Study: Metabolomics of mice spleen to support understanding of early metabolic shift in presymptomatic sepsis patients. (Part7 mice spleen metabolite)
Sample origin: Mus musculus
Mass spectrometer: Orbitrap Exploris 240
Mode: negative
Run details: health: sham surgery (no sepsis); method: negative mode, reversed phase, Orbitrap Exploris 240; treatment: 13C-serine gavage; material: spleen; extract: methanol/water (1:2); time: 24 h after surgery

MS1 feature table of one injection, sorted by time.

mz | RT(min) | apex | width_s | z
100.953 | 13.62 | 3.6e4 | 9 | -
231.871 | 13.63 | 3.8e4 | 22 | -
216.870 | 13.64 | 4.3e4 | 29 | -
591.762 | 13.64 | 4.0e4 | 16 | -
218.952 | 13.64 | 3.9e4 | 9 | -
230.905 | 13.64 | 3.6e4 | 9 | -
251.915 | 13.65 | 4.4e4 | 29 | -
598.854 | 13.65 | 4.1e4 | 3 | -
667.704 | 13.65 | 3.7e4 | 13 | -
672.780 | 13.67 | 4.1e4 | 18 | -
181.907 | 13.67 | 3.7e4 | 13 | -
372.901 | 13.70 | 4.2e4 | 48 | -
147.942 | 13.70 | 3.7e4 | 20 | -
327.831 | 13.71 | 3.9e4 | 7 | -
102.934 | 13.72 | 7.6e4 | 15 | -
367.877 | 13.72 | 4.0e4 | 14 | -
507.876 | 13.74 | 3.8e4 | 20 | -
136.906 | 13.74 | 3.8e4 | 108 | -
748.724 | 13.74 | 3.7e4 | 11 | -
200.859 | 13.76 | 1.2e5 | 3 | -
312.836 | 13.76 | 6.6e4 | 9 | -
259.872 | 13.76 | 4.4e4 | 26 | -
246.908 | 13.76 | 4.1e4 | 26 | -
182.902 | 13.77 | 5.4e4 | 82 | -
131.944 | 13.77 | 4.6e4 | 17 | -
146.884 | 13.77 | 3.8e4 | 38 | -
496.790 | 13.78 | 4.9e4 | 150 | -
290.890 | 13.79 | 4.1e4 | 7 | -
384.874 | 13.81 | 4.4e4 | 31 | -
181.907 | 13.81 | 4.2e4 | 4 | -
556.720 | 13.82 | 3.8e4 | 7 | -
223.951 | 13.83 | 4.6e4 | 140 | -
166.994 | 13.83 | 4.3e4 | 49 | -
673.742 | 13.84 | 5.4e4 | 82 | -
124.891 | 13.84 | 5.1e4 | 97 | -
610.810 | 13.84 | 4.0e4 | 37 | -
231.871 | 13.84 | 3.6e4 | 19 | -
500.785 | 13.84 | 3.5e4 | 9 | -
175.962 | 13.85 | 7.3e4 | 9 | -
522.776 | 13.85 | 4.1e4 | 9 | -
102.933 | 13.86 | 6.8e4 | 7 | -
89.941 | 13.86 | 4.9e4 | 48 | -
274.960 | 13.86 | 4.3e4 | 78 | -
244.884 | 13.86 | 3.9e4 | 13 | -
219.951 | 13.87 | 1.4e5 | 22 | -
350.858 | 13.87 | 4.0e4 | 11 | -
327.831 | 13.88 | 5.1e4 | 29 | -
304.915 | 13.88 | 4.0e4 | 7 | -
224.909 | 13.88 | 3.9e4 | 7 | -
219.846 | 13.89 | 4.8e4 | 93 | -
155.897 | 13.89 | 3.6e4 | 21 | -
294.880 | 13.90 | 3.7e4 | 36 | -
426.829 | 13.91 | 3.7e4 | 30 | -
517.779 | 13.91 | 3.6e4 | 5 | -
271.874 | 13.93 | 5.7e4 | 24 | -
289.895 | 13.93 | 4.6e4 | 26 | -
142.929 | 13.93 | 4.6e4 | 20 | -
200.859 | 13.94 | 9.8e4 | 4 | -
174.952 | 13.94 | 4.1e4 | 89 | -
793.690 | 13.94 | 3.6e4 | 20 | -
248.922 | 13.94 | 3.6e4 | 11 | -
235.827 | 13.94 | 3.6e4 | 5 | -
204.974 | 13.95 | 4.3e4 | 20 | -
178.960 | 13.95 | 4.0e4 | 7 | -
117.000 | 13.95 | 3.6e4 | 12 | -
223.901 | 13.96 | 1.3e5 | 11 | -
175.961 | 13.96 | 5.3e4 | 6 | -
454.135 | 13.97 | 3.6e4 | 11 | -
130.984 | 13.98 | 4.3e4 | 25 | -
594.838 | 13.98 | 3.9e4 | 8 | -
266.897 | 13.98 | 3.8e4 | 8 | -
172.894 | 13.98 | 3.5e4 | 13 | -
342.854 | 13.99 | 4.4e4 | 59 | -
348.839 | 13.99 | 3.8e4 | 11 | -
519.778 | 14.00 | 4.6e4 | 39 | -
162.934 | 14.00 | 4.0e4 | 51 | -
147.939 | 14.00 | 4.0e4 | 34 | -
175.962 | 14.01 | 6.1e4 | 28 | -
305.860 | 14.01 | 5.7e4 | 169 | -
285.853 | 14.01 | 5.2e4 | 25 | -
657.717 | 14.01 | 4.4e4 | 20 | -
611.718 | 14.01 | 4.2e4 | 17 | -
256.868 | 14.03 | 3.9e4 | 5 | -
191.946 | 14.03 | 3.7e4 | 20 | -
102.934 | 14.05 | 7.2e4 | 13 | -
178.904 | 14.05 | 5.1e4 | 15 | -
598.855 | 14.06 | 4.6e4 | 50 | -
304.915 | 14.07 | 5.8e4 | 5 | -
176.949 | 14.07 | 4.7e4 | 42 | -
550.799 | 14.07 | 4.6e4 | 30 | -
128.871 | 14.07 | 3.6e4 | 6 | -
417.849 | 14.07 | 3.6e4 | 11 | -
102.934 | 14.09 | 8.9e4 | 10 | -
561.865 | 14.09 | 3.5e4 | 25 | -
318.798 | 14.10 | 3.8e4 | 15 | -
262.859 | 14.10 | 3.7e4 | 14 | -
192.890 | 14.10 | 3.7e4 | 10 | -
308.864 | 14.11 | 4.6e4 | 27 | -
393.894 | 14.12 | 4.1e4 | 75 | -
133.904 | 14.12 | 3.9e4 | 63 | -
